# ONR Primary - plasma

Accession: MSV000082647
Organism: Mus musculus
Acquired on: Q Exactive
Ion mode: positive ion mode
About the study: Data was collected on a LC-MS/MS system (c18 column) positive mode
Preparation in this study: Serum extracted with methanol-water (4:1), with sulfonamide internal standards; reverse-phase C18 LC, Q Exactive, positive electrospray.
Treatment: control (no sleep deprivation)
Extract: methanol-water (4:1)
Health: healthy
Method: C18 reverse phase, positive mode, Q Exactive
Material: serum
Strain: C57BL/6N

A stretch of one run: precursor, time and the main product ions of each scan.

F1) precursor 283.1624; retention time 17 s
| m/z (Th) | height (%) |
| ---: | ---: |
| 80.9480 | 7 |
| 140.0681 | 54 |
| 150.0775 | 18 |
| 164.9200 | 8 |
| 164.9303 | 9 |
| 166.0838 | 100 |
| 283.1628 | 10 |

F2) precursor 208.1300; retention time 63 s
| m/z (Th) | height (%) |
| ---: | ---: |
| 84.9598 | 100 |
| 102.9702 | 15 |
| 125.9862 | 30 |
| 143.9967 | 32 |
| 149.0594 | 6 |
| 167.0125 | 9 |
| 184.9689 | 8 |
| 208.1329 | 12 |

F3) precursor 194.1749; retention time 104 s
| m/z (Th) | height (%) |
| ---: | ---: |
| 58.0656 | 35 |
| 107.0492 | 5 |
| 109.9587 | 11 |
| 111.9683 | 11 |
| 135.0440 | 100 |
| 136.0474 | 6 |
| 138.0663 | 5 |
| 141.9703 | 5 |

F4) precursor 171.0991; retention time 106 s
| m/z (Th) | height (%) |
| ---: | ---: |
| 89.9400 | 28 |
| 90.9033 | 54 |
| 107.9504 | 20 |
| 113.9637 | 35 |
| 122.0193 | 27 |
| 130.9665 | 56 |
| 131.9299 | 67 |
| 148.9771 | 88 |
| 149.9405 | 100 |
| 150.0142 | 36 |

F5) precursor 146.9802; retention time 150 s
| m/z (Th) | height (%) |
| ---: | ---: |
| 64.9276 | 21 |
| 97.0076 | 5 |
| 105.9537 | 10 |
| 122.0190 | 5 |
| 123.9643 | 100 |
| 124.0148 | 13 |
| 128.9506 | 6 |
| 146.9801 | 21 |

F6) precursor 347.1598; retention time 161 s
| m/z (Th) | height (%) |
| ---: | ---: |
| 84.0807 | 28 |
| 86.0964 | 25 |
| 120.0808 | 100 |
| 129.1024 | 36 |
| 136.0616 | 40 |
| 255.1124 | 30 |
| 273.1228 | 92 |
| 274.1078 | 25 |
| 315.1339 | 74 |
| 347.1625 | 91 |

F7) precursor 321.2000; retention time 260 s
| m/z (Th) | height (%) |
| ---: | ---: |
| 79.0546 | 3 |
| 88.0392 | 2 |
| 169.0650 | 2 |
| 302.2098 | 2 |
| 304.2248 | 3 |
| 321.2036 | 100 |

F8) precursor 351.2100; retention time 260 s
| m/z (Th) | height (%) |
| ---: | ---: |
| 101.0597 | 13 |
| 172.2165 | 2 |
| 351.2137 | 100 |

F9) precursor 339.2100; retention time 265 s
| m/z (Th) | height (%) |
| ---: | ---: |
| 74.0603 | 5 |
| 77.9357 | 6 |
| 173.2132 | 6 |
| 231.7718 | 6 |
| 244.0234 | 7 |
| 257.0705 | 43 |
| 275.0800 | 27 |
| 290.7912 | 7 |
| 320.2203 | 9 |
| 339.2145 | 100 |

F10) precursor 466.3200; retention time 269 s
| m/z (Th) | height (%) |
| ---: | ---: |
| 76.0403 | 5 |
| 89.0596 | 5 |
| 127.0598 | 5 |
| 177.8887 | 5 |
| 302.2467 | 68 |
| 303.2527 | 5 |
| 320.2583 | 7 |
| 353.8544 | 5 |
| 358.2383 | 5 |
| 466.3177 | 100 |

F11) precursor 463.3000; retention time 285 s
| m/z (Th) | height (%) |
| ---: | ---: |
| 207.0111 | 6 |
| 239.7453 | 5 |
| 249.1647 | 12 |
| 252.1501 | 10 |
| 267.1744 | 40 |
| 285.1848 | 100 |
| 307.2033 | 5 |
| 319.0261 | 5 |

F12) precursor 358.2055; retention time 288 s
| m/z (Th) | height (%) |
| ---: | ---: |
| 317.1784 | 75 |
| 335.1898 | 100 |
| 336.1928 | 4 |
| 353.1996 | 5 |
| 358.2046 | 36 |

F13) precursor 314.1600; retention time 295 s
| m/z (Th) | height (%) |
| ---: | ---: |
| 56.9653 | 4 |
| 83.0858 | 4 |
| 84.9598 | 100 |
| 95.0855 | 4 |
| 97.1013 | 8 |
| 102.9702 | 11 |
| 164.0708 | 10 |
| 273.1371 | 46 |
| 291.1476 | 41 |
| 314.1628 | 21 |

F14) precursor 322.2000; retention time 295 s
| m/z (Th) | height (%) |
| ---: | ---: |
| 120.0111 | 5 |
| 138.0218 | 100 |
| 258.0789 | 5 |
| 281.0958 | 5 |
| 303.2505 | 13 |
| 322.2044 | 12 |

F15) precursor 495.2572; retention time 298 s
| m/z (Th) | height (%) |
| ---: | ---: |
| 82.0305 | 5 |
| 323.8569 | 5 |
| 481.7729 | 5 |
| 495.2552 | 100 |

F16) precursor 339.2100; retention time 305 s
| m/z (Th) | height (%) |
| ---: | ---: |
| 53.9812 | 5 |
| 178.9822 | 6 |
| 339.2141 | 100 |

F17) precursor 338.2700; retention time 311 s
| m/z (Th) | height (%) |
| ---: | ---: |
| 65.9214 | 3 |
| 67.0547 | 4 |
| 81.0701 | 4 |
| 95.0260 | 3 |
| 95.0854 | 6 |
| 232.9283 | 8 |
| 338.2693 | 100 |

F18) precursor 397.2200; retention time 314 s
| m/z (Th) | height (%) |
| ---: | ---: |
| 300.0813 | 6 |
| 332.1234 | 11 |
| 356.1390 | 10 |
| 379.3139 | 46 |
| 397.2190 | 100 |

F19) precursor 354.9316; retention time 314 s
| m/z (Th) | height (%) |
| ---: | ---: |
| 218.8687 | 59 |
| 257.0826 | 65 |
| 258.8635 | 35 |
| 276.8732 | 44 |
| 283.0990 | 36 |
| 308.8992 | 100 |
| 313.1089 | 81 |
| 331.1188 | 93 |
| 331.9173 | 31 |
| 332.1233 | 35 |

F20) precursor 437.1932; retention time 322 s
| m/z (Th) | height (%) |
| ---: | ---: |
| 64.0829 | 1 |
| 83.0492 | 2 |
| 386.2695 | 2 |
| 418.2954 | 13 |
| 419.2991 | 7 |
| 437.1945 | 100 |

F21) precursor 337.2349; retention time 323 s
| m/z (Th) | height (%) |
| ---: | ---: |
| 84.9597 | 4 |
| 95.0848 | 3 |
| 194.1149 | 2 |
| 203.0595 | 2 |
| 232.9261 | 3 |
| 273.0561 | 2 |
| 279.1923 | 2 |
| 297.1343 | 8 |
| 319.2194 | 2 |
| 337.2326 | 100 |

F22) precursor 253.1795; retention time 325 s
| m/z (Th) | height (%) |
| ---: | ---: |
| 57.0704 | 30 |
| 67.0546 | 30 |
| 69.0701 | 22 |
| 81.0700 | 66 |
| 95.0855 | 65 |
| 109.1013 | 30 |
| 207.1742 | 21 |
| 211.1691 | 99 |
| 235.1692 | 46 |
| 253.1823 | 100 |

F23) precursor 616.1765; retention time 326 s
| m/z (Th) | height (%) |
| ---: | ---: |
| 498.1493 | 15 |
| 557.1631 | 53 |
| 558.1666 | 9 |
| 616.1769 | 100 |

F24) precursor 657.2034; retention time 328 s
| m/z (Th) | height (%) |
| ---: | ---: |
| 89.0599 | 7 |
| 498.1498 | 8 |
| 557.1627 | 31 |
| 558.1661 | 6 |
| 616.1765 | 100 |
| 617.1785 | 18 |

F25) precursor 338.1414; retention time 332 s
| m/z (Th) | height (%) |
| ---: | ---: |
| 67.8793 | 14 |
| 84.9597 | 29 |
| 232.9289 | 31 |
| 295.0977 | 18 |
| 297.1152 | 74 |
| 315.1254 | 100 |
| 338.1405 | 29 |

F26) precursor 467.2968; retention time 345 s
| m/z (Th) | height (%) |
| ---: | ---: |
| 104.1068 | 9 |
| 184.0729 | 15 |
| 244.2701 | 4 |
| 261.0586 | 4 |
| 279.2841 | 4 |
| 467.2985 | 100 |

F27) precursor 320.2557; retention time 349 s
| m/z (Th) | height (%) |
| ---: | ---: |
| 81.0700 | 1 |
| 84.9599 | 2 |
| 95.0853 | 2 |
| 96.1005 | 2 |
| 106.0774 | 1 |
| 121.1014 | 2 |
| 133.1017 | 2 |
| 230.8636 | 1 |
| 279.1768 | 3 |
| 320.2566 | 100 |

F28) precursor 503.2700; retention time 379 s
| m/z (Th) | height (%) |
| ---: | ---: |
| 86.0963 | 4 |
| 467.2979 | 100 |
| 468.3030 | 13 |
| 503.2741 | 10 |

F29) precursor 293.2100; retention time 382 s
| m/z (Th) | height (%) |
| ---: | ---: |
| 67.0547 | 41 |
| 81.0701 | 70 |
| 93.0699 | 28 |
| 95.0491 | 30 |
| 95.0856 | 77 |
| 107.0855 | 24 |
| 109.1010 | 30 |
| 121.1013 | 26 |
| 275.2007 | 38 |
| 293.2086 | 100 |

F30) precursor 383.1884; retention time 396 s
| m/z (Th) | height (%) |
| ---: | ---: |
| 56.9653 | 16 |
| 341.1783 | 100 |
| 342.1823 | 52 |
| 359.1901 | 31 |
| 360.1939 | 15 |

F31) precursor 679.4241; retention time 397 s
| m/z (Th) | height (%) |
| ---: | ---: |
| 341.1787 | 100 |
| 342.1825 | 7 |
| 359.1892 | 65 |
| 360.1924 | 6 |
| 377.2000 | 6 |
| 382.2052 | 26 |
| 400.2162 | 8 |

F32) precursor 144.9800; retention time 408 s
| m/z (Th) | height (%) |
| ---: | ---: |
| 62.9295 | 20 |
| 103.9555 | 15 |
| 121.9661 | 100 |
| 144.9822 | 19 |

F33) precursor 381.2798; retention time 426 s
| m/z (Th) | height (%) |
| ---: | ---: |
| 95.0852 | 5 |
| 129.0478 | 15 |
| 145.0427 | 16 |
| 321.2087 | 7 |
| 322.2145 | 13 |
| 339.2212 | 20 |
| 340.2233 | 7 |
| 357.2319 | 6 |
| 365.3002 | 4 |
| 381.2784 | 100 |

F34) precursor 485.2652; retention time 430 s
| m/z (Th) | height (%) |
| ---: | ---: |
| 449.2875 | 100 |
| 450.2903 | 10 |
| 485.2627 | 14 |

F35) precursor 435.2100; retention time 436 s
| m/z (Th) | height (%) |
| ---: | ---: |
| 67.0547 | 6 |
| 213.0641 | 7 |
| 335.1862 | 5 |
| 351.1646 | 7 |
| 353.1763 | 66 |
| 369.1718 | 15 |
| 371.1872 | 100 |
| 392.1830 | 5 |
| 394.2039 | 62 |
| 412.1919 | 28 |

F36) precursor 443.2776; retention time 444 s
| m/z (Th) | height (%) |
| ---: | ---: |
| 281.1773 | 21 |
| 299.1886 | 100 |
| 300.1920 | 36 |
| 317.1995 | 42 |
| 318.2037 | 12 |
| 322.2044 | 22 |
| 355.2163 | 6 |
| 401.2198 | 27 |
| 402.2238 | 12 |
| 443.2763 | 6 |

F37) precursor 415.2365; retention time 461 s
| m/z (Th) | height (%) |
| ---: | ---: |
| 119.0857 | 10 |
| 295.1943 | 8 |
| 313.2042 | 34 |
| 331.2151 | 11 |
| 336.2202 | 8 |
| 376.3185 | 100 |
| 377.3219 | 55 |
| 378.3253 | 12 |

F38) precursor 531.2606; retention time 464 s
| m/z (Th) | height (%) |
| ---: | ---: |
| 57.0703 | 5 |
| 115.8527 | 2 |
| 137.9598 | 2 |
| 263.0461 | 3 |
| 305.7709 | 3 |
| 319.1088 | 9 |
| 375.1728 | 22 |
| 376.1773 | 10 |
| 431.2325 | 5 |
| 531.2606 | 100 |

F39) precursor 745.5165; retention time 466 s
| m/z (Th) | height (%) |
| ---: | ---: |
| 295.1938 | 22 |
| 313.2044 | 100 |
| 314.2077 | 9 |
| 327.2203 | 5 |
| 331.2155 | 34 |
| 336.2208 | 22 |
| 354.2309 | 6 |
| 369.2324 | 15 |
| 387.2401 | 11 |
| 415.2365 | 48 |

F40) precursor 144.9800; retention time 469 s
| m/z (Th) | height (%) |
| ---: | ---: |
| 62.9294 | 23 |
| 103.9555 | 22 |
| 121.9661 | 100 |
| 144.9820 | 15 |

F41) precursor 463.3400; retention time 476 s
| m/z (Th) | height (%) |
| ---: | ---: |
| 80.9482 | 8 |
| 95.0854 | 11 |
| 109.1010 | 11 |
| 163.9577 | 9 |
| 171.1370 | 10 |
| 183.0991 | 12 |
| 239.1580 | 9 |
| 306.2469 | 8 |
| 383.9206 | 9 |
| 463.3417 | 100 |

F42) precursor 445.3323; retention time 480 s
| m/z (Th) | height (%) |
| ---: | ---: |
| 81.0702 | 5 |
| 87.0441 | 4 |
| 95.0857 | 6 |
| 256.8245 | 4 |
| 325.2162 | 100 |
| 326.2184 | 14 |
| 338.0952 | 21 |
| 445.3305 | 19 |

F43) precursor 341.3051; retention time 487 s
| m/z (Th) | height (%) |
| ---: | ---: |
| 57.0339 | 18 |
| 57.0704 | 54 |
| 71.0858 | 49 |
| 81.0699 | 29 |
| 83.0857 | 15 |
| 85.1013 | 28 |
| 95.0855 | 38 |
| 97.1012 | 17 |
| 109.1012 | 17 |
| 341.3076 | 100 |

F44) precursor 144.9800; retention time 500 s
| m/z (Th) | height (%) |
| ---: | ---: |
| 62.9294 | 23 |
| 103.9555 | 24 |
| 121.9661 | 100 |
| 144.9821 | 15 |

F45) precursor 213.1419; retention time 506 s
| m/z (Th) | height (%) |
| ---: | ---: |
| 90.9032 | 16 |
| 121.9571 | 6 |
| 130.9328 | 13 |
| 130.9581 | 9 |
| 131.9297 | 74 |
| 148.9434 | 14 |
| 148.9688 | 12 |
| 149.9404 | 100 |
| 172.9564 | 50 |
| 213.1416 | 17 |

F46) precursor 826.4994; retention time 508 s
| m/z (Th) | height (%) |
| ---: | ---: |
| 59.0495 | 13 |
| 62.9821 | 7 |
| 88.9973 | 34 |
| 162.9071 | 10 |
| 329.2423 | 100 |
| 330.2452 | 10 |
| 432.1921 | 20 |
| 446.1703 | 9 |
| 476.2189 | 5 |
| 826.5016 | 14 |

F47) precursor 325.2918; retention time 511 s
| m/z (Th) | height (%) |
| ---: | ---: |
| 75.0263 | 58 |
| 93.0366 | 100 |
| 107.0524 | 8 |
| 116.0527 | 36 |
| 233.8996 | 11 |
| 243.8840 | 6 |
| 261.8947 | 15 |
| 284.2946 | 30 |
| 284.9104 | 8 |
| 325.2919 | 32 |

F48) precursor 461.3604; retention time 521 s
| m/z (Th) | height (%) |
| ---: | ---: |
| 68.9269 | 5 |
| 95.0856 | 10 |
| 126.0220 | 10 |
| 147.9272 | 6 |
| 160.1578 | 6 |
| 461.3623 | 100 |

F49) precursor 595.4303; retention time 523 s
| m/z (Th) | height (%) |
| ---: | ---: |
| 57.0704 | 7 |
| 59.0494 | 8 |
| 67.0545 | 4 |
| 81.0702 | 7 |
| 95.0856 | 11 |
| 97.1011 | 4 |
| 125.0964 | 4 |
| 247.1309 | 21 |
| 435.3116 | 4 |
| 595.4343 | 100 |

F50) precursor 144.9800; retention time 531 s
| m/z (Th) | height (%) |
| ---: | ---: |
| 62.9294 | 23 |
| 103.9555 | 23 |
| 121.9661 | 100 |
| 144.9821 | 15 |

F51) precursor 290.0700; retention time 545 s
| m/z (Th) | height (%) |
| ---: | ---: |
| 121.9662 | 44 |
| 125.9973 | 9 |
| 144.9822 | 9 |
| 149.0132 | 7 |
| 163.0175 | 10 |
| 166.9697 | 9 |
| 249.0683 | 10 |
| 265.0414 | 23 |
| 267.0582 | 100 |
| 290.0742 | 52 |

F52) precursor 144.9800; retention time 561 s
| m/z (Th) | height (%) |
| ---: | ---: |
| 62.9294 | 23 |
| 103.9555 | 22 |
| 121.9661 | 100 |
| 144.9821 | 15 |

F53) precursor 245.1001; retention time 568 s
| m/z (Th) | height (%) |
| ---: | ---: |
| 116.9519 | 10 |
| 146.0488 | 6 |
| 162.0664 | 8 |
| 163.0986 | 8 |
| 170.0041 | 6 |
| 180.9551 | 8 |
| 186.1022 | 8 |
| 245.0992 | 100 |

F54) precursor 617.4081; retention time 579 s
| m/z (Th) | height (%) |
| ---: | ---: |
| 170.9947 | 22 |
| 174.9901 | 60 |
| 185.0107 | 75 |
| 189.0058 | 100 |
| 199.0264 | 62 |
| 203.0212 | 56 |
| 212.0222 | 31 |
| 213.0420 | 22 |
| 226.0370 | 23 |
| 239.0578 | 11 |

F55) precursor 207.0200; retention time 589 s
| m/z (Th) | height (%) |
| ---: | ---: |
| 115.9641 | 100 |
| 133.9747 | 20 |
| 156.9908 | 22 |
| 165.9909 | 7 |
| 184.0015 | 9 |
| 207.0175 | 6 |

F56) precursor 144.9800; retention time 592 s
| m/z (Th) | height (%) |
| ---: | ---: |
| 62.9295 | 21 |
| 103.9556 | 15 |
| 121.9661 | 100 |
| 144.9822 | 21 |

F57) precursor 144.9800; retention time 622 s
| m/z (Th) | height (%) |
| ---: | ---: |
| 62.9295 | 23 |
| 103.9556 | 16 |
| 121.9662 | 100 |
| 144.9822 | 21 |

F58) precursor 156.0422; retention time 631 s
| m/z (Th) | height (%) |
| ---: | ---: |
| 74.0966 | 10 |
| 74.9378 | 15 |
| 91.0004 | 15 |
| 114.0169 | 17 |
| 115.9640 | 53 |
| 116.9723 | 4 |
| 130.0628 | 11 |
| 132.9905 | 4 |
| 133.9748 | 12 |
| 156.0421 | 100 |

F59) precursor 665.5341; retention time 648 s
| m/z (Th) | height (%) |
| ---: | ---: |
| 115.9639 | 8 |
| 136.9614 | 8 |
| 251.1706 | 9 |
| 288.9942 | 8 |
| 368.2905 | 8 |
| 384.1466 | 11 |
| 440.2094 | 15 |
| 496.2687 | 13 |
| 497.2740 | 9 |
| 665.5321 | 100 |

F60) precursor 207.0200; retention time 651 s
| m/z (Th) | height (%) |
| ---: | ---: |
| 115.9640 | 100 |
| 116.9723 | 4 |
| 133.9745 | 22 |
| 156.9906 | 24 |
| 165.9910 | 6 |
| 184.0014 | 9 |
| 207.0174 | 6 |

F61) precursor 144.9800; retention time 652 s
| m/z (Th) | height (%) |
| ---: | ---: |
| 62.9294 | 21 |
| 103.9555 | 17 |
| 121.9661 | 100 |
| 144.9821 | 19 |

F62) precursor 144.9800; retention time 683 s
| m/z (Th) | height (%) |
| ---: | ---: |
| 62.9295 | 23 |
| 103.9556 | 20 |
| 121.9661 | 100 |
| 144.9821 | 18 |

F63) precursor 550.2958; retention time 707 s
| m/z (Th) | height (%) |
| ---: | ---: |
| 90.9766 | 100 |
| 120.9662 | 13 |
| 158.9641 | 63 |
| 164.0085 | 4 |
| 226.9518 | 50 |
| 277.9100 | 5 |
